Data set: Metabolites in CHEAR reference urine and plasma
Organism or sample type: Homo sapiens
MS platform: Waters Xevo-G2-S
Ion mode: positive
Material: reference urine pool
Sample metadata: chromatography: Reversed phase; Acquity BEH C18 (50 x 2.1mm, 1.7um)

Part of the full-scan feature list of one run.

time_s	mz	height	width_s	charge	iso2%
463	475.301	1.3e3	9	-	-
463	381.111	1.1e3	22	1	-
464	149.217	1.1e4	24	-	-
464	679.256	2.8e3	22	-	-
464	365.627	1.1e3	14	-	-
465	315.123	4.1e3	21	1	-
465	343.155	3.7e3	21	-	-
465	337.258	3.3e3	24	-	-
465	366.051	2.1e3	7	-	-
467	312.251	1.8e3	4	1	-
468	312.238	1.9e3	4	-	-
468	652.229	9.1e2	15	-	-
470	679.237	1.8e3	7	-	-
471	326.260	1.0e3	7	-	-
472	651.224	2.3e3	21	-	-
473	301.076	8.9e2	17	-	-
473	338.261	7.5e2	8	-	-
474	651.257	9.5e2	9	-	-
476	337.763	1.3e3	25	-	-
476	280.084	8.7e2	9	-	-
477	680.266	1.0e3	6	1	-
477	679.215	7.5e2	10	1	-
478	339.113	2.0e3	35	-	-
479	303.122	8.8e2	21	-	-
479	707.284	7.6e2	22	-	-
